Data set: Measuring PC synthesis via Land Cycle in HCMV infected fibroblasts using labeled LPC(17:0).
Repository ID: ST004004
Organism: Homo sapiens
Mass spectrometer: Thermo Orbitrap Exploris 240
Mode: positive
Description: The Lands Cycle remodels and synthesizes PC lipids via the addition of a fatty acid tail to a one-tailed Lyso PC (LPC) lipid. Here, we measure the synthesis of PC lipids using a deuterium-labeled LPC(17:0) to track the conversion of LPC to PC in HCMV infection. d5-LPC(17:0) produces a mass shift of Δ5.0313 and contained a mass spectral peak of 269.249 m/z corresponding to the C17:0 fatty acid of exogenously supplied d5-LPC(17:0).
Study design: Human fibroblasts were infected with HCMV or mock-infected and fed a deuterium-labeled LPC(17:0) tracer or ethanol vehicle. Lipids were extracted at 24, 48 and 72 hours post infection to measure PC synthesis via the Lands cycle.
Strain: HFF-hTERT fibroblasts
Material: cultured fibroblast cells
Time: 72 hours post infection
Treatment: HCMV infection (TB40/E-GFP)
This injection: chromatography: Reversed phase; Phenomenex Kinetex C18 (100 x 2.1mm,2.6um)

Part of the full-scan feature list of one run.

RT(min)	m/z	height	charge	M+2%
12.09	769.659	9.2e4	-	-
12.09	936.800	6.8e4	-	-
12.09	573.440	5.8e4	-	-
12.09	288.922	5.2e4	-	-
12.09	835.238	5.2e4	-	-
12.11	942.847	6.8e5	1	-
12.11	784.696	1.6e5	1	-
12.11	912.800	1.2e5	1	-
12.11	277.180	7.6e4	-	-
12.11	521.366	7.0e4	-	-
12.11	429.240	5.7e4	-	-
12.12	866.816	4.5e5	1	-
12.12	845.698	2.2e5	1	-
12.12	551.503	1.9e5	1	-
12.12	880.831	1.7e5	1	-
12.12	1034.910	1.4e5	1	-
12.12	1362.376	1.2e5	-	-
12.12	1360.877	1.2e5	1	-
12.12	974.816	1.1e5	1	-
12.12	1058.910	5.1e4	-	-
12.15	893.755	9.5e4	-	-
12.15	730.649	8.5e4	-	-
12.15	625.236	6.7e4	-	-
12.16	704.634	5.3e4	-	-
12.18	762.711	3.2e5	1	-
12.18	713.563	3.1e5	1	-
12.18	774.711	1.3e5	1	-
12.18	748.695	1.1e5	1	-
12.19	888.800	4.5e5	1	-
12.19	734.680	3.1e5	1	-
12.19	685.589	2.6e5	1	-
12.19	764.728	1.9e5	1	-
12.19	675.607	1.1e5	-	-
12.19	602.447	7.2e4	-	-
12.19	1531.345	5.9e4	-	-
12.20	1317.219	5.8e5	1	-
12.20	871.713	3.9e5	1	-
12.20	680.633	3.9e5	1	-
12.20	1311.177	1.3e5	-	-
12.20	923.727	1.0e5	-	-
12.20	766.580	8.0e4	-	-
12.20	209.201	6.0e4	-	-
12.22	663.547	5.1e5	1	-
12.22	1480.326	3.2e5	1	49
12.22	906.847	2.8e5	-	-
12.22	1306.222	1.6e5	-	-
12.22	938.816	9.9e4	1	-
12.22	452.322	7.0e4	-	-
12.22	527.320	6.7e4	-	-
12.22	733.556	6.7e4	-	-
12.22	1289.084	6.5e4	-	-
12.23	1351.297	5.9e5	1	50
12.23	1891.787	5.5e5	1	86
12.23	925.803	4.0e5	-	-
12.23	1288.132	2.9e5	1	47
12.23	1344.237	2.9e5	1	-
12.23	698.680	2.3e5	-	-
12.23	880.847	2.2e5	1	-
12.23	1343.234	2.1e5	-	-
12.23	1037.849	1.9e5	1	-
12.23	908.878	1.5e5	1	-
12.23	715.560	1.3e5	-	-
12.23	930.861	1.1e5	-	-
12.23	514.395	7.4e4	-	-
12.23	399.366	7.2e4	-	-
12.24	1348.189	2.3e5	1	-
12.24	788.727	2.0e5	1	-
12.24	739.578	1.8e5	-	-
12.24	760.696	1.3e5	-	-
12.24	761.699	1.2e5	-	-
12.26	1923.761	4.2e5	-	-
12.26	1506.340	1.6e5	1	-
12.26	601.486	8.2e4	-	-
12.27	1721.466	5.6e5	1	92
12.27	1948.773	3.7e5	1	-
12.27	1720.466	3.2e5	-	-
12.27	1369.250	1.5e5	-	-
12.27	1397.887	1.0e5	1	-
12.29	724.659	1.6e5	-	-
12.29	258.270	1.0e5	-	-
12.30	950.816	6.6e5	1	-
12.30	724.696	6.2e5	1	-
12.30	750.711	5.9e5	1	-
12.30	897.729	4.7e5	1	-
12.30	682.649	3.9e5	1	-
12.30	1532.357	3.9e5	1	79
12.30	257.226	3.0e5	-	-
12.30	577.519	2.6e5	1	-
12.30	1063.865	2.5e5	-	-
12.30	233.226	1.7e5	-	-
12.30	229.195	1.6e5	-	-
12.30	1390.316	1.6e5	-	-
12.30	1347.250	1.5e5	-	-
12.30	809.563	1.5e5	-	-
12.30	203.179	1.4e5	-	-
12.30	1034.910	1.3e5	-	-
12.30	949.743	1.3e5	-	-
12.30	201.164	1.2e5	-	-
12.30	1346.248	9.8e4	-	-
12.30	1389.311	9.5e4	-	-
12.30	834.237	9.5e4	-	-
12.30	1065.873	9.2e4	-	-
12.30	431.243	8.1e4	-	-
12.30	955.771	7.9e4	-	-
12.30	718.530	7.6e4	-	-
12.30	929.846	7.5e4	-	-
12.30	335.279	6.9e4	-	-
12.31	741.576	6.8e5	1	16
12.31	1404.331	5.9e5	1	-
12.31	1340.163	5.5e5	1	61
12.31	906.862	5.3e5	1	-
12.31	1403.328	3.8e5	-	-
12.31	651.607	3.5e5	-	-
12.31	243.211	3.3e5	-	-
12.31	287.273	3.0e5	1	-
12.31	935.898	2.6e5	-	-
12.31	652.610	2.6e5	-	-
12.31	934.895	2.5e5	-	-
12.31	259.242	2.1e5	-	-
12.31	1392.177	2.0e5	1	-
12.31	273.258	1.9e5	-	-
12.31	215.179	1.8e5	-	-
12.31	1058.910	1.8e5	-	-
12.31	803.546	1.7e5	-	-
12.31	750.557	1.5e5	-	-
12.31	247.242	1.4e5	-	-
12.31	588.510	1.3e5	-	-
12.31	313.289	1.3e5	-	-
12.31	371.101	1.0e5	-	-
12.31	642.342	1.0e5	-	-
12.31	228.966	1.0e5	-	-
12.31	660.614	9.9e4	-	-
12.31	447.156	9.4e4	-	-
12.31	420.219	8.5e4	-	-
12.31	660.353	8.2e4	-	-
12.31	702.399	7.7e4	-	-
12.31	302.305	7.3e4	-	-
12.33	758.566	4.0e5	1	-
12.33	922.878	3.1e5	1	-
12.33	437.273	2.7e5	-	-
12.33	735.559	2.6e5	1	-
12.33	731.547	2.5e5	1	-
12.33	440.358	1.5e5	-	-
12.33	558.421	1.4e5	-	-
12.33	299.273	1.0e5	-	-
12.33	574.316	9.7e4	-	-
12.33	1333.250	7.6e4	-	-
12.33	604.538	7.5e4	-	-
12.33	532.448	6.6e4	-	-
12.34	1064.869	2.9e5	-	-
12.34	711.604	2.8e5	1	-
12.34	1357.249	1.7e5	1	-
12.34	928.843	1.2e5	-	-
12.34	663.608	1.1e5	-	-
12.34	429.145	9.4e4	-	-
12.34	880.831	7.1e4	-	-
12.35	1312.190	4.2e5	1	38
12.35	790.743	3.8e5	1	-
12.35	1307.234	3.2e5	1	-
12.35	976.831	1.8e5	1	-
12.35	996.894	1.6e5	1	-
12.35	1558.371	1.6e5	1	-
12.35	393.291	8.4e4	-	-
12.35	1345.250	7.3e4	-	-
12.37	931.771	2.5e5	1	-
12.37	603.534	2.2e5	-	-
12.37	914.815	2.0e5	1	-
12.37	1350.205	1.1e5	-	-
12.37	566.570	5.1e4	-	-
12.38	656.634	2.1e5	1	-
12.38	425.174	1.1e5	-	-
12.38	975.759	1.0e5	1	-
12.38	677.563	9.1e4	-	-
12.40	923.745	5.6e5	1	16
12.40	1010.909	4.8e5	1	-
12.40	740.728	3.8e5	1	15
12.40	930.829	2.6e5	1	-
12.40	814.743	2.2e5	1	-
12.40	765.594	2.2e5	1	-
12.40	786.711	2.1e5	1	-
12.40	726.712	9.9e4	-	-
12.40	1352.211	9.5e4	-	-
12.40	1436.396	7.5e4	-	-
12.40	441.298	7.3e4	-	-
12.40	719.652	7.1e4	-	-
12.41	1434.897	9.4e4	2	-
12.41	607.433	6.9e4	-	-
12.41	723.604	6.6e4	-	-
12.41	871.757	6.1e4	-	-
12.41	587.456	5.7e4	-	-
12.41	676.556	4.9e4	-	-
12.42	948.895	6.3e5	1	31
12.42	869.755	2.7e5	-	-
12.42	1338.205	1.5e5	1	48
12.42	383.367	1.1e5	-	-
12.42	1334.254	7.8e4	-	-
12.42	677.622	6.7e4	-	-
12.42	288.922	6.1e4	-	-
12.44	764.727	6.6e5	1	-
12.44	736.696	6.0e5	1	-
12.44	715.578	5.7e5	1	-
12.44	952.831	4.4e5	1	-
12.44	721.660	2.8e5	1	-
12.44	1376.221	2.6e5	1	65
12.44	1036.925	2.4e5	1	32
12.44	776.727	2.1e5	1	-
12.44	1371.266	1.8e5	1	-
12.44	649.589	1.6e5	1	-
12.44	957.787	1.3e5	1	-
12.44	708.665	8.5e4	-	-
12.44	767.592	7.9e4	-	-
12.44	489.415	7.5e4	-	-
12.44	490.389	6.2e4	-	-
12.44	431.243	6.0e4	-	-
12.44	974.728	5.0e4	-	-
12.45	966.884	6.4e4	-	-
12.46	1365.225	9.2e4	-	-
12.46	1089.881	6.3e4	1	-
12.46	1364.221	5.5e4	-	-
12.46	678.363	5.4e4	-	-
12.48	907.258	1.4e5	-	-
12.48	908.257	1.3e5	-	-
12.48	940.832	1.3e5	1	-
12.48	882.789	7.9e4	-	-
12.48	883.792	7.6e4	-	-
12.49	1794.484	1.4e5	1	-
12.49	968.769	1.3e5	1	-
12.50	974.910	4.5e5	1	-
12.50	895.771	1.7e5	-	-
12.50	934.790	1.4e5	1	-
12.50	670.650	1.1e5	1	-
12.50	906.258	1.0e5	-	-
12.50	853.724	5.4e4	-	-
12.52	675.605	3.8e5	-	-
12.52	840.758	1.5e5	1	-
12.52	1317.115	1.4e5	-	-
12.52	812.727	1.0e5	1	-
12.52	1472.406	9.7e4	2	-
12.52	755.746	7.4e4	-	-
12.52	371.367	6.8e4	-	-
12.52	908.804	6.0e4	-	-
12.52	1062.941	5.2e4	-	-
12.52	551.356	5.1e4	-	-
12.53	854.774	6.4e5	1	29
12.53	775.635	4.8e5	1	22
12.53	791.609	1.4e5	1	-
12.53	1052.863	1.2e5	1	-
12.53	998.910	1.2e5	1	-
12.53	703.579	9.6e4	-	-
12.53	973.724	8.3e4	-	-
12.53	551.503	5.5e4	-	-
12.55	922.878	7.1e5	1	22
12.55	682.649	6.7e5	1	13
12.55	766.743	6.2e5	1	16
12.55	894.847	4.1e5	1	21
12.55	873.729	2.8e5	1	-
12.55	724.696	9.2e4	-	-
12.55	529.414	5.0e4	-	-
12.56	1012.925	4.9e5	1	-
12.56	933.787	2.2e5	-	-
12.56	908.863	1.7e5	1	-
12.56	978.847	1.5e5	1	-
12.56	1318.119	1.1e5	-	-
12.56	579.535	1.0e5	-	-
12.56	537.535	7.8e4	-	-
12.56	685.435	6.4e4	-	-
12.56	1015.935	5.1e4	-	-
12.57	1000.926	1.3e5	-	-
12.57	734.680	5.9e4	-	-
12.57	921.786	5.8e4	-	-
12.57	490.316	5.3e4	-	-
12.57	967.851	5.3e4	-	-
12.59	790.743	4.4e5	1	20
12.59	741.594	3.9e5	1	12
12.59	762.711	3.4e5	1	-
12.59	776.727	9.1e4	-	-
12.59	777.730	7.8e4	-	-
12.59	703.638	5.8e4	-	-
12.60	802.743	9.4e4	-	-
12.60	803.746	8.0e4	-	-
12.60	277.180	7.8e4	-	-
12.60	793.607	5.6e4	-	-
12.61	916.831	2.2e5	1	-
12.61	968.748	6.6e4	-	-
12.63	899.745	5.3e5	1	18
12.63	951.759	1.0e5	1	-
12.63	577.519	8.7e4	-	-
12.63	966.847	8.3e4	-	-
12.63	484.275	6.2e4	-	-
12.64	769.673	5.6e4	-	-
12.64	532.275	5.2e4	-	-
12.66	713.620	1.4e5	1	-
12.66	429.089	5.2e4	-	-
12.67	708.665	1.7e5	1	-
12.67	792.759	1.2e5	-	-
12.68	946.879	5.0e5	1	-
12.68	830.774	4.6e5	1	22
12.68	954.847	4.5e5	1	-
12.68	1038.941	2.5e5	1	27
12.68	1869.503	2.4e5	1	-
12.68	1868.504	1.3e5	-	-
12.68	767.609	1.0e5	-	-
12.68	959.803	9.4e4	1	-
12.68	816.759	7.7e4	-	-
12.68	1320.133	7.2e4	-	-
12.68	1024.925	6.1e4	-	-
12.70	751.635	3.7e5	1	18
12.70	925.761	2.3e5	1	-
12.70	1562.404	1.2e5	1	78
12.70	943.268	1.0e5	2	-
12.70	788.727	9.0e4	-	-
12.70	1405.256	8.3e4	-	-
12.70	605.550	8.1e4	-	-
12.71	691.578	4.6e5	1	-
12.71	712.696	3.8e5	1	-
12.71	1980.835	3.5e5	1	106
12.71	726.712	1.6e5	-	-
12.71	1344.194	1.4e5	-	-
12.71	420.219	6.0e4	-	-
12.71	282.279	5.4e4	-	-
12.72	740.727	4.9e5	1	14
12.72	1407.359	4.2e5	1	42
12.72	1306.239	2.9e5	1	55
12.72	1345.198	2.0e5	1	-
12.72	908.878	1.5e5	1	-
12.72	1065.882	1.3e5	1	-
12.72	743.592	1.2e5	-	-
12.72	1365.312	1.1e5	1	-
12.72	1319.127	1.0e5	-	-
12.72	894.883	8.3e4	-	-
12.72	1393.343	7.6e4	-	-
12.72	684.665	5.9e4	-	-
12.72	243.211	5.9e4	-	-
12.74	810.790	1.1e5	-	-
12.74	834.790	5.8e4	-	-
12.74	1330.876	4.9e4	-	-
12.75	1354.236	5.6e5	1	51
12.75	866.816	3.4e5	1	18
12.75	1349.281	3.1e5	1	59
12.75	951.913	1.1e5	-	-
12.75	871.771	8.3e4	-	-
12.77	778.743	1.3e5	1	-
12.77	769.607	1.2e5	-	-
12.77	1001.929	9.9e4	-	-
12.78	717.594	4.9e5	1	14
12.78	766.743	4.7e5	1	20
12.78	1380.252	4.7e5	1	55
12.78	738.712	3.9e5	1	-
12.78	1375.297	2.8e5	1	52
12.78	942.847	1.7e5	1	-
12.78	723.675	1.7e5	1	-
12.78	752.727	1.5e5	-	-
12.78	710.680	6.9e4	-	-
12.78	529.414	5.0e4	-	-
12.79	1014.941	5.5e5	1	29
12.79	935.802	2.7e5	1	26
12.79	836.805	1.4e5	1	-
12.79	786.598	9.2e4	1	-
12.79	1091.897	9.0e4	-	-
12.79	1026.941	6.5e4	1	-
12.79	299.062	4.9e4	-	-
12.81	734.680	2.5e5	1	-
12.81	739.636	1.8e5	1	-
12.81	818.774	1.7e5	1	-
12.81	920.899	1.3e5	1	-
12.81	841.761	1.0e5	-	-
12.81	969.866	6.6e4	-	-
12.82	892.831	4.8e5	1	18
12.82	951.776	4.9e4	-	-
12.83	777.651	4.4e5	1	20
12.83	976.926	2.3e5	1	31
12.83	814.743	8.7e4	-	-
12.85	856.789	5.4e5	1	22
12.85	793.625	1.2e5	-	-
12.85	897.788	8.9e4	-	-
12.85	842.775	8.6e4	-	-
12.86	689.620	1.7e5	1	-
12.86	768.758	9.3e4	1	-
12.88	1943.523	1.2e5	1	104
12.88	862.821	1.2e5	1	-
12.88	462.266	5.7e4	-	-
12.88	1042.858	5.5e4	-	-
12.89	980.277	1.1e5	2	-
12.89	946.915	9.2e4	1	-
12.90	743.610	2.0e5	1	-
12.90	792.758	1.7e5	1	-
12.90	764.727	1.4e5	1	-
12.90	749.690	6.8e4	-	-
12.90	804.758	6.1e4	-	-
12.90	778.743	5.2e4	-	-
12.90	789.619	5.0e4	-	-
12.92	918.847	2.3e5	1	-
12.92	677.620	1.1e5	1	-
12.92	923.803	5.8e4	1	-
12.93	1002.941	1.2e5	1	-
12.93	933.867	7.8e4	-	-
12.94	956.863	6.2e5	1	-
12.94	950.910	4.6e5	1	21
12.94	1040.957	2.5e5	1	-
12.94	922.878	2.3e5	1	-
